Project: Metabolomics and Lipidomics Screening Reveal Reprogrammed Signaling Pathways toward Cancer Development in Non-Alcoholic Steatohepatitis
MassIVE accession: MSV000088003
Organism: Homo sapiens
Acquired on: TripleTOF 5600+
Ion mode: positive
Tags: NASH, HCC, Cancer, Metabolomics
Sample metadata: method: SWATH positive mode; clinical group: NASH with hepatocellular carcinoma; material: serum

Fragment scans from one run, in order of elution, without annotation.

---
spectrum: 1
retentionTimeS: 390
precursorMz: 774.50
mz: [281.014, 750.468, 751.454, 757.331, 758.234, 758.290, 759.236, 765.455, 766.413, 767.428]
intensity: [506, 942, 1000, 474, 531, 491, 589, 550, 477, 513]

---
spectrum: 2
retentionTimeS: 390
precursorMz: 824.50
mz: [281.006, 355.064, 549.497, 600.018, 801.363, 802.385, 806.734, 809.445, 814.469, 822.723]
intensity: [917, 1000, 400, 418, 564, 403, 646, 567, 781, 902]

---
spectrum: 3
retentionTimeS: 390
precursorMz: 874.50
mz: [853.791, 857.512, 857.786, 861.400, 861.524, 865.780, 867.629, 868.008, 872.040, 872.826]
intensity: [693, 694, 656, 562, 723, 527, 563, 499, 1000, 533]

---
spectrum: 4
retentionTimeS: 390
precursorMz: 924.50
mz: [567.034, 902.405, 906.540, 907.040, 907.937, 908.831, 909.265, 910.241, 913.655, 922.060]
intensity: [718, 494, 578, 578, 495, 661, 500, 1000, 745, 666]

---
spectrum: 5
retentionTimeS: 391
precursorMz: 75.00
mz: [51.024, 53.003, 56.044, 58.029, 58.066, 59.051, 60.050, 61.036, 65.040, 69.044]
intensity: [42, 56, 40, 48, 109, 1000, 95, 112, 39, 149]

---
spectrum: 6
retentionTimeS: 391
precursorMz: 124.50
mz: [58.064, 59.050, 59.071, 65.038, 67.052, 73.064, 91.052, 118.086, 120.094, 121.029]
intensity: [506, 230, 131, 170, 99, 270, 128, 1000, 104, 126]

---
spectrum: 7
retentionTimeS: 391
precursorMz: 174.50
mz: [115.054, 117.059, 118.065, 135.043, 142.064, 143.073, 144.080, 146.059, 149.023, 162.111]
intensity: [444, 299, 964, 298, 266, 463, 314, 1000, 260, 424]

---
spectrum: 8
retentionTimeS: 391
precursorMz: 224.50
mz: [103.054, 118.065, 120.081, 143.072, 144.080, 146.060, 188.070, 189.074, 207.113, 208.117]
intensity: [191, 572, 1000, 160, 225, 744, 775, 191, 714, 165]

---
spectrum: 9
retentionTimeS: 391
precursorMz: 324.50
mz: [191.010, 197.926, 217.107, 265.036, 303.138, 304.177, 305.127, 307.115, 319.135, 321.090]
intensity: [760, 489, 510, 551, 791, 537, 589, 574, 1000, 813]

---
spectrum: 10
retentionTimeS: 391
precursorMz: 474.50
mz: [341.019, 369.124, 429.090, 443.213, 445.122, 446.123, 447.117, 451.206, 465.189, 467.185]
intensity: [773, 286, 496, 288, 1000, 438, 385, 815, 436, 896]

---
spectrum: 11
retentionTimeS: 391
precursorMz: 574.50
mz: [433.206, 551.216, 557.212, 558.242, 559.262, 560.262, 561.276, 562.283, 567.291, 572.297]
intensity: [213, 334, 204, 284, 1000, 241, 789, 242, 205, 214]

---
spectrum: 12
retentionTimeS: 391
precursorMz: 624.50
mz: [221.086, 355.072, 356.074, 610.184, 610.318, 611.194, 611.316, 612.191, 613.173, 617.402]
intensity: [177, 501, 161, 1000, 645, 659, 424, 490, 148, 157]

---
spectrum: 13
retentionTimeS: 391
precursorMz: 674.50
mz: [281.009, 429.092, 430.094, 649.267, 653.366, 654.356, 656.390, 669.339, 670.331, 671.347]
intensity: [490, 909, 478, 410, 1000, 883, 648, 913, 756, 417]

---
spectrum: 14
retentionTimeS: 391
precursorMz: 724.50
mz: [281.013, 611.161, 634.316, 701.365, 707.308, 711.426, 716.332, 716.846, 717.306, 719.376]
intensity: [803, 507, 519, 883, 722, 518, 1000, 761, 687, 620]

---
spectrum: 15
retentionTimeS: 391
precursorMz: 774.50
mz: [265.045, 281.010, 750.461, 751.483, 757.351, 758.221, 759.219, 760.228, 766.432, 767.423]
intensity: [381, 632, 1000, 785, 519, 413, 446, 519, 505, 378]

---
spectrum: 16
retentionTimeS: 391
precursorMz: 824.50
mz: [281.006, 355.074, 512.582, 551.509, 577.519, 633.279, 801.367, 802.402, 805.422, 809.450]
intensity: [593, 698, 585, 1000, 848, 464, 627, 523, 792, 525]

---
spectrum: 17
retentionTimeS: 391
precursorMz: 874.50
mz: [206.980, 579.521, 850.824, 860.204, 861.539, 862.526, 867.077, 868.408, 870.840, 872.806]
intensity: [808, 1000, 963, 484, 973, 914, 851, 487, 487, 488]

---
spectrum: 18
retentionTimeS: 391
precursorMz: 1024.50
mz: [1004.463, 1004.801, 1009.448, 1010.271, 1011.443, 1014.444, 1015.128, 1015.758, 1021.943, 1024.499]
intensity: [385, 275, 610, 360, 332, 277, 388, 277, 1000, 667]

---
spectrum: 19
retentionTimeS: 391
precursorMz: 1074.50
mz: [1047.609, 1054.248, 1054.807, 1055.260, 1057.770, 1058.525, 1061.127, 1068.466, 1068.859, 1069.091]
intensity: [521, 406, 407, 465, 497, 407, 524, 886, 531, 1000]

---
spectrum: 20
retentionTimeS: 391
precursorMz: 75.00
mz: [53.002, 55.055, 58.065, 59.049, 60.045, 60.080, 61.034, 69.043, 70.065, 72.078]
intensity: [100, 34, 70, 1000, 123, 42, 188, 142, 42, 49]

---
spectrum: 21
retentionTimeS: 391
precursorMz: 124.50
mz: [58.064, 59.049, 59.071, 65.038, 72.080, 73.063, 91.052, 93.058, 118.085, 122.093]
intensity: [595, 218, 138, 135, 105, 381, 119, 102, 1000, 139]

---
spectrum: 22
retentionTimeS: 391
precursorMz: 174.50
mz: [115.056, 117.060, 118.064, 135.045, 142.066, 143.072, 144.081, 146.060, 149.025, 162.114]
intensity: [458, 327, 1000, 264, 345, 579, 402, 959, 303, 307]

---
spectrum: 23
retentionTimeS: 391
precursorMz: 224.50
mz: [103.054, 118.066, 120.082, 144.081, 146.062, 161.109, 188.073, 189.076, 207.115, 208.117]
intensity: [190, 446, 1000, 216, 690, 198, 779, 180, 683, 191]

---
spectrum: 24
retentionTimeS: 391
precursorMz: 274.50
mz: [120.082, 133.089, 149.024, 150.028, 205.088, 207.120, 221.119, 239.151, 261.139, 265.037]
intensity: [44, 38, 1000, 152, 67, 43, 69, 50, 102, 41]

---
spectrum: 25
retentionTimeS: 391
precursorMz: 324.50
mz: [131.072, 191.012, 197.923, 279.143, 305.115, 307.109, 314.171, 317.113, 319.123, 321.094]
intensity: [690, 629, 639, 619, 911, 602, 1000, 881, 910, 961]

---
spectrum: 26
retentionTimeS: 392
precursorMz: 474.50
mz: [341.019, 342.022, 429.092, 445.117, 446.122, 451.219, 461.278, 462.162, 465.205, 467.187]
intensity: [464, 214, 388, 677, 344, 627, 215, 210, 252, 1000]

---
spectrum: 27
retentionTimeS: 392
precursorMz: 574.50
mz: [555.152, 557.232, 559.258, 560.255, 561.268, 562.276, 563.248, 569.185, 571.269, 572.276]
intensity: [225, 251, 880, 403, 1000, 597, 252, 304, 263, 356]

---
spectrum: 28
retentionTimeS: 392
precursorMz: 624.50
mz: [221.082, 355.070, 356.071, 357.070, 610.185, 610.318, 611.184, 611.310, 612.188, 614.194]
intensity: [142, 574, 214, 133, 1000, 383, 698, 386, 430, 178]

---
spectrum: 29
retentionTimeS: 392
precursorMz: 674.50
mz: [355.075, 429.092, 653.363, 654.357, 655.354, 658.421, 666.353, 669.349, 670.347, 672.339]
intensity: [373, 488, 1000, 639, 373, 387, 339, 609, 427, 473]

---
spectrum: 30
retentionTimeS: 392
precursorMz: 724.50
mz: [281.021, 663.381, 702.369, 711.433, 714.368, 716.329, 716.810, 719.360, 720.646, 722.403]
intensity: [439, 574, 693, 597, 397, 1000, 765, 738, 531, 470]

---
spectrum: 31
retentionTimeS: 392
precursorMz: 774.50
mz: [750.447, 751.461, 756.489, 757.334, 758.231, 759.230, 760.209, 764.307, 766.430, 766.905]
intensity: [787, 785, 363, 559, 1000, 439, 303, 319, 700, 302]

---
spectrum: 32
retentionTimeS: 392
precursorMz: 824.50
mz: [112.895, 551.488, 801.391, 801.436, 804.356, 810.444, 811.411, 813.405, 814.440, 815.400]
intensity: [411, 506, 1000, 608, 609, 528, 699, 529, 662, 438]

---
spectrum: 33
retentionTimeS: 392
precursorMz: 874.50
mz: [577.526, 579.529, 850.777, 852.767, 852.901, 859.840, 861.826, 864.743, 865.796, 867.832]
intensity: [442, 384, 419, 1000, 510, 376, 420, 564, 514, 542]

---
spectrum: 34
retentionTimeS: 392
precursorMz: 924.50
mz: [901.503, 902.403, 903.022, 903.383, 904.308, 904.376, 906.258, 907.611, 910.519, 921.396]
intensity: [553, 892, 554, 887, 671, 665, 899, 1000, 556, 906]

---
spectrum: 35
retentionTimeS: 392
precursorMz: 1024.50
mz: [1001.012, 1001.978, 1002.459, 1005.135, 1007.632, 1010.014, 1010.461, 1011.935, 1014.937, 1016.466]
intensity: [729, 729, 470, 472, 574, 526, 655, 628, 579, 1000]

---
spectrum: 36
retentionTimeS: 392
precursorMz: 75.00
mz: [53.002, 53.038, 55.052, 59.049, 60.045, 61.029, 69.044, 72.078]
intensity: [144, 32, 33, 1000, 77, 259, 111, 54]

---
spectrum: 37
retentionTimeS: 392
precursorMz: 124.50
mz: [58.065, 59.049, 59.071, 65.038, 70.064, 73.065, 77.037, 107.073, 118.086, 120.078]
intensity: [855, 315, 166, 228, 116, 340, 190, 141, 1000, 98]

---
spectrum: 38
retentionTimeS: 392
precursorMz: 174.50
mz: [91.054, 115.056, 117.059, 118.065, 130.068, 143.073, 144.081, 146.061, 149.025, 162.112]
intensity: [419, 493, 448, 1000, 266, 468, 497, 893, 425, 511]

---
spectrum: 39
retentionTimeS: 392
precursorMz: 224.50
mz: [103.052, 118.064, 120.080, 144.079, 146.059, 161.107, 188.071, 189.073, 207.113, 208.117]
intensity: [189, 393, 1000, 168, 547, 202, 631, 159, 661, 162]

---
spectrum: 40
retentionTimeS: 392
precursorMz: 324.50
mz: [87.043, 112.895, 191.007, 263.140, 279.144, 305.157, 307.111, 319.136, 321.090, 321.143]
intensity: [451, 428, 483, 450, 433, 1000, 439, 526, 803, 994]

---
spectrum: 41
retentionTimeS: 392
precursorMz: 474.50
mz: [341.019, 342.019, 343.021, 429.089, 445.119, 446.116, 451.210, 465.194, 467.186, 468.198]
intensity: [907, 400, 296, 750, 763, 382, 741, 471, 1000, 280]

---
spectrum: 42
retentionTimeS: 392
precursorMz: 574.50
mz: [433.211, 543.261, 557.238, 559.254, 559.310, 560.264, 561.276, 562.273, 566.263, 572.279]
intensity: [328, 278, 441, 895, 310, 416, 1000, 488, 318, 420]

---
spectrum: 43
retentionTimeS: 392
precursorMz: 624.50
mz: [221.086, 355.072, 356.072, 610.189, 610.321, 611.177, 611.291, 612.185, 613.208, 617.398]
intensity: [306, 1000, 449, 808, 875, 669, 698, 375, 233, 283]

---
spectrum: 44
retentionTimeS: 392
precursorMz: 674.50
mz: [341.012, 429.086, 653.367, 654.361, 655.343, 656.372, 659.209, 669.341, 670.332, 671.310]
intensity: [461, 585, 1000, 813, 500, 319, 362, 732, 631, 325]

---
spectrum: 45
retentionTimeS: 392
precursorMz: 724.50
mz: [206.978, 701.257, 704.402, 705.285, 707.230, 707.338, 714.349, 716.316, 719.369, 721.224]
intensity: [428, 343, 1000, 367, 368, 318, 422, 424, 960, 371]

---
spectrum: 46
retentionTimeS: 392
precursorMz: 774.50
mz: [750.445, 751.459, 756.486, 758.245, 759.253, 760.219, 761.269, 764.449, 766.445, 768.422]
intensity: [1000, 643, 424, 646, 374, 838, 373, 495, 617, 463]

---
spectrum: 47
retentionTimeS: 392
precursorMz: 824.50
mz: [281.007, 801.372, 808.411, 809.390, 809.430, 811.550, 812.399, 814.456, 820.323, 822.375]
intensity: [804, 1000, 638, 685, 640, 719, 846, 960, 883, 851]

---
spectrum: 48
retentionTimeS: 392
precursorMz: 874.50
mz: [551.486, 851.767, 852.781, 855.969, 857.417, 859.721, 861.528, 861.900, 862.526, 864.294]
intensity: [426, 400, 567, 400, 502, 731, 1000, 399, 533, 600]

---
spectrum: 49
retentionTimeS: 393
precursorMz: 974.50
mz: [954.404, 954.470, 956.447, 964.351, 966.308, 966.561, 967.332, 968.467, 970.764, 972.966]
intensity: [939, 690, 940, 624, 500, 567, 1000, 750, 501, 501]

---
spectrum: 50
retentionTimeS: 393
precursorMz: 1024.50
mz: [1001.358, 1001.634, 1002.136, 1002.480, 1002.641, 1005.550, 1006.875, 1007.740, 1009.463, 1015.781]
intensity: [410, 380, 615, 447, 684, 1000, 616, 411, 411, 413]

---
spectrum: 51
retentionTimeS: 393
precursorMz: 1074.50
mz: [1026.273, 1061.901, 1064.258, 1067.890, 1068.078, 1068.274, 1068.474, 1068.900, 1069.101, 1070.907]
intensity: [504, 660, 514, 555, 1000, 812, 444, 662, 441, 406]

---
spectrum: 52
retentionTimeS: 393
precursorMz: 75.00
mz: [50.017, 51.022, 53.003, 53.040, 55.053, 59.050, 60.047, 61.031, 69.044, 72.082]
intensity: [72, 44, 173, 45, 100, 1000, 163, 203, 117, 67]

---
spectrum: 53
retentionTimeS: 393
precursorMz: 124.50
mz: [55.056, 58.066, 59.050, 59.073, 65.040, 73.066, 77.039, 91.055, 118.087, 121.030]
intensity: [144, 618, 342, 223, 254, 220, 218, 164, 1000, 148]

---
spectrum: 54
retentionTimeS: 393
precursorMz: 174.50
mz: [115.054, 117.060, 118.065, 124.049, 135.044, 143.073, 144.080, 146.060, 149.023, 162.112]
intensity: [368, 332, 910, 447, 365, 470, 374, 1000, 779, 703]

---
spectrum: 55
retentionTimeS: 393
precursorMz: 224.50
mz: [103.053, 118.063, 120.079, 143.071, 144.078, 146.059, 161.104, 188.070, 205.158, 207.112]
intensity: [218, 348, 1000, 156, 168, 490, 225, 604, 161, 728]

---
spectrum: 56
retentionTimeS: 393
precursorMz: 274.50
mz: [89.059, 132.101, 133.083, 149.021, 150.023, 177.110, 205.086, 207.115, 239.149, 261.130]
intensity: [80, 52, 132, 1000, 146, 68, 91, 55, 57, 115]

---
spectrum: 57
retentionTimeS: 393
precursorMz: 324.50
mz: [89.060, 133.085, 177.113, 283.176, 284.178, 297.156, 305.160, 317.122, 321.132, 322.138]
intensity: [168, 182, 149, 456, 183, 124, 617, 218, 1000, 274]

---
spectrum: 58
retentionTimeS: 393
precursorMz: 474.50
mz: [341.018, 342.018, 429.088, 430.086, 445.117, 446.124, 447.124, 451.206, 467.183, 468.184]
intensity: [704, 359, 594, 287, 890, 293, 340, 538, 1000, 299]

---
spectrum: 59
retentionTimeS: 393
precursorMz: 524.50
mz: [281.050, 415.040, 503.104, 505.118, 505.301, 506.302, 511.160, 515.279, 519.133, 521.287]
intensity: [870, 259, 483, 455, 1000, 358, 267, 283, 260, 304]

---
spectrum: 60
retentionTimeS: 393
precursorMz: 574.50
mz: [433.197, 543.255, 557.232, 559.263, 561.267, 562.270, 563.263, 565.273, 571.279, 572.279]
intensity: [247, 193, 217, 575, 1000, 324, 267, 268, 396, 311]

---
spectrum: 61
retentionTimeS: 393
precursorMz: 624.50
mz: [281.047, 355.069, 606.352, 610.182, 610.321, 611.188, 611.299, 612.175, 613.186, 615.339]
intensity: [117, 427, 116, 1000, 437, 676, 314, 452, 195, 146]

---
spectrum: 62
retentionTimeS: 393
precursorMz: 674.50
mz: [355.072, 653.135, 653.365, 654.350, 655.370, 658.316, 658.417, 659.392, 669.353, 670.335]
intensity: [580, 462, 770, 1000, 540, 415, 541, 539, 762, 810]

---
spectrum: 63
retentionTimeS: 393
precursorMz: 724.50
mz: [112.890, 206.978, 281.008, 710.328, 713.358, 716.325, 716.830, 717.325, 718.250, 719.385]
intensity: [366, 396, 528, 677, 420, 739, 974, 1000, 419, 790]

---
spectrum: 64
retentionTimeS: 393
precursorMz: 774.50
mz: [750.435, 751.459, 756.499, 758.227, 759.219, 761.227, 765.460, 766.424, 768.439, 769.362]
intensity: [814, 1000, 602, 656, 865, 747, 611, 917, 467, 777]

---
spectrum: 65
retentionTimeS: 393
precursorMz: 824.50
mz: [281.006, 355.076, 625.545, 806.176, 809.410, 812.379, 812.500, 815.296, 820.873, 822.374]
intensity: [1000, 473, 467, 795, 531, 798, 443, 800, 766, 898]

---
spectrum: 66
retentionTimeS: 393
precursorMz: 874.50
mz: [281.006, 630.471, 855.809, 856.275, 861.533, 862.526, 866.330, 867.644, 867.827, 870.387]
intensity: [351, 287, 250, 418, 1000, 419, 556, 668, 334, 589]

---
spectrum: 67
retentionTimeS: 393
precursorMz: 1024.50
mz: [1001.423, 1009.140, 1009.512, 1009.957, 1010.253, 1010.401, 1014.470, 1017.695, 1021.356, 1021.938]
intensity: [749, 542, 833, 501, 501, 580, 502, 629, 1000, 500]

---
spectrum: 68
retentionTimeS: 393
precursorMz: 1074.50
mz: [1055.528, 1058.184, 1062.362, 1065.443, 1067.896, 1068.085, 1068.494, 1068.688, 1069.491, 1072.874]
intensity: [723, 819, 724, 725, 684, 1000, 819, 821, 823, 867]

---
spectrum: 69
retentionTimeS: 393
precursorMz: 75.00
mz: [53.001, 58.870, 59.050, 60.044, 60.080, 61.040, 69.043, 70.064]
intensity: [77, 39, 1000, 49, 47, 108, 168, 65]

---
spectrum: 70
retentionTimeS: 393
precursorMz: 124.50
mz: [58.065, 59.049, 59.073, 65.039, 70.065, 72.082, 73.065, 114.093, 118.086, 121.031]
intensity: [804, 453, 146, 179, 159, 149, 313, 224, 1000, 153]

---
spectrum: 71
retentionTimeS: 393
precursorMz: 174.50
mz: [115.055, 117.060, 118.065, 135.096, 143.070, 146.060, 149.022, 162.113, 163.039, 170.119]
intensity: [477, 412, 711, 331, 427, 1000, 512, 718, 408, 333]

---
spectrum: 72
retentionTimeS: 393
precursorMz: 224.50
mz: [103.053, 118.064, 120.079, 121.082, 144.079, 146.058, 161.105, 188.070, 205.156, 207.111]
intensity: [210, 366, 1000, 159, 160, 399, 192, 507, 185, 712]

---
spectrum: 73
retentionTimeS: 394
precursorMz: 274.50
mz: [89.058, 121.027, 133.085, 149.023, 150.025, 177.113, 195.123, 205.087, 239.150, 261.139]
intensity: [193, 58, 228, 1000, 78, 107, 56, 67, 91, 54]

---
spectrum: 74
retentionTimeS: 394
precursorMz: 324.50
mz: [89.060, 133.086, 177.112, 283.178, 284.178, 297.157, 305.159, 306.165, 321.132, 322.135]
intensity: [222, 227, 99, 542, 207, 107, 890, 148, 1000, 295]

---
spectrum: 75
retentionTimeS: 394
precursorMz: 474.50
mz: [221.081, 341.015, 343.013, 429.084, 445.116, 446.122, 447.118, 451.217, 465.187, 467.180]
intensity: [238, 906, 330, 604, 833, 315, 324, 369, 285, 1000]

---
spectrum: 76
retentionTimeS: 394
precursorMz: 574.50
mz: [206.981, 221.085, 505.297, 557.226, 559.257, 561.265, 562.275, 563.264, 564.271, 571.258]
intensity: [150, 178, 155, 163, 869, 1000, 291, 179, 179, 173]

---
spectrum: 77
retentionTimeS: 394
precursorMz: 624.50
mz: [221.085, 355.074, 356.075, 610.188, 610.329, 611.186, 611.319, 612.192, 613.186, 615.349]
intensity: [183, 703, 220, 1000, 470, 650, 468, 583, 211, 198]

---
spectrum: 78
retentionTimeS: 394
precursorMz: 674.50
mz: [341.015, 342.011, 429.090, 652.340, 653.349, 653.396, 654.353, 655.352, 668.341, 672.356]
intensity: [430, 412, 597, 499, 522, 499, 547, 1000, 382, 574]

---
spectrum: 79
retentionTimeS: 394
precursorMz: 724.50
mz: [206.981, 549.281, 697.361, 707.225, 710.444, 716.831, 717.317, 719.384, 720.223, 720.350]
intensity: [426, 876, 491, 741, 661, 712, 498, 1000, 628, 832]

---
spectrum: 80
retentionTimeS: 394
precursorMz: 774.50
mz: [467.365, 751.437, 757.338, 758.211, 759.246, 760.232, 763.700, 766.432, 767.449, 767.665]
intensity: [635, 415, 368, 785, 879, 1000, 369, 485, 466, 419]

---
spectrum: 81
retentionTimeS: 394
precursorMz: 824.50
mz: [281.008, 749.435, 800.425, 801.431, 809.396, 811.446, 812.856, 814.562, 816.405, 822.605]
intensity: [641, 480, 540, 876, 793, 755, 1000, 584, 884, 675]

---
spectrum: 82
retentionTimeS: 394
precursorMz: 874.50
mz: [851.799, 855.972, 859.839, 860.887, 861.533, 862.530, 864.533, 866.775, 872.033, 872.414]
intensity: [796, 1000, 802, 755, 728, 929, 803, 601, 631, 555]

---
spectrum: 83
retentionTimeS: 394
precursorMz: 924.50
mz: [902.424, 903.226, 906.243, 906.534, 907.282, 908.438, 908.790, 911.604, 915.166, 922.027]
intensity: [705, 991, 818, 526, 677, 1000, 644, 527, 528, 861]

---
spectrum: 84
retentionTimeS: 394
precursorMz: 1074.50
mz: [1052.584, 1063.448, 1064.462, 1066.526, 1067.910, 1068.078, 1068.273, 1068.476, 1068.686, 1072.868]
intensity: [336, 1000, 319, 343, 339, 685, 893, 405, 424, 340]

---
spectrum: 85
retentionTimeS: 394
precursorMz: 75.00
mz: [53.001, 58.065, 59.050, 59.701, 60.052, 60.079, 61.039, 67.055, 69.044, 70.065]
intensity: [215, 38, 1000, 39, 69, 42, 112, 48, 174, 119]

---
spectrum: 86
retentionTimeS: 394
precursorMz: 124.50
mz: [58.028, 58.064, 59.049, 59.071, 70.064, 73.063, 114.089, 118.085, 119.087, 121.025]
intensity: [96, 406, 207, 170, 90, 195, 538, 1000, 117, 87]

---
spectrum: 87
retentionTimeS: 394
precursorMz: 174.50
mz: [115.052, 117.059, 118.062, 130.072, 135.042, 143.069, 146.058, 149.021, 162.113, 163.036]
intensity: [404, 452, 1000, 339, 455, 388, 864, 604, 565, 375]

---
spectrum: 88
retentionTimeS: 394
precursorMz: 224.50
mz: [103.052, 118.065, 120.080, 121.083, 144.081, 146.060, 161.108, 188.071, 207.114, 208.115]
intensity: [181, 299, 1000, 148, 141, 341, 192, 491, 728, 146]

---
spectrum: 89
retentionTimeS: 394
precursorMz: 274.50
mz: [89.060, 120.081, 133.086, 136.062, 149.024, 150.027, 177.112, 195.120, 239.151, 261.139]
intensity: [572, 53, 632, 88, 1000, 132, 281, 100, 133, 72]

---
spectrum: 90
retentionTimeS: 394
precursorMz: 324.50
mz: [89.060, 133.086, 177.114, 283.177, 284.180, 297.155, 305.158, 306.162, 321.132, 322.136]
intensity: [230, 230, 136, 583, 219, 193, 835, 156, 1000, 304]

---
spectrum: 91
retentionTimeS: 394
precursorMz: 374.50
mz: [149.022, 266.997, 355.067, 356.070, 357.066, 357.206, 361.126, 363.130, 371.098, 372.099]
intensity: [415, 465, 1000, 424, 235, 212, 333, 229, 545, 283]

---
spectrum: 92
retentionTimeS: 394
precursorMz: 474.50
mz: [341.015, 429.088, 445.115, 446.120, 447.119, 451.212, 452.189, 465.194, 467.178, 468.181]
intensity: [1000, 554, 970, 372, 371, 546, 339, 435, 999, 390]

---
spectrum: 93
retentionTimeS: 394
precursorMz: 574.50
mz: [505.309, 543.268, 551.212, 557.188, 559.244, 560.302, 561.265, 562.282, 571.295, 572.287]
intensity: [208, 234, 170, 171, 417, 225, 1000, 319, 200, 207]

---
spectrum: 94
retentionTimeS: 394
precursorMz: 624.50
mz: [221.085, 355.069, 356.070, 610.188, 610.326, 611.185, 611.309, 612.188, 613.188, 615.245]
intensity: [228, 691, 194, 1000, 454, 775, 344, 679, 275, 198]

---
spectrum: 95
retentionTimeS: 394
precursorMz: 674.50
mz: [355.073, 429.097, 430.098, 643.384, 654.328, 655.274, 658.435, 669.353, 670.309, 672.342]
intensity: [569, 1000, 664, 505, 846, 459, 517, 857, 856, 911]

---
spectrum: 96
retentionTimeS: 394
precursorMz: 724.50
mz: [627.358, 706.423, 708.267, 708.597, 711.440, 713.383, 716.341, 717.323, 719.332, 719.391]
intensity: [742, 721, 559, 591, 925, 760, 762, 665, 731, 1000]

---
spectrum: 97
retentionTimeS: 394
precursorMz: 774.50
mz: [633.268, 750.461, 751.458, 758.221, 759.229, 760.209, 765.452, 766.440, 767.455, 772.610]
intensity: [506, 1000, 705, 553, 502, 589, 451, 712, 523, 416]

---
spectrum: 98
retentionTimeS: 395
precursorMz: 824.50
mz: [577.507, 577.542, 594.549, 803.419, 803.842, 804.396, 805.354, 806.424, 810.486, 814.429]
intensity: [351, 634, 498, 1000, 662, 414, 832, 497, 498, 666]

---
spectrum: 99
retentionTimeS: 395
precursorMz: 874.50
mz: [855.829, 857.745, 859.017, 859.625, 860.346, 861.552, 862.519, 868.362, 871.979, 872.391]
intensity: [863, 1000, 574, 541, 715, 716, 867, 503, 576, 720]

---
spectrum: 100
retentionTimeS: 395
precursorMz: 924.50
mz: [852.287, 904.067, 904.505, 908.033, 910.520, 913.388, 914.917, 920.762, 921.702, 922.022]
intensity: [460, 1000, 714, 422, 423, 582, 693, 641, 425, 907]
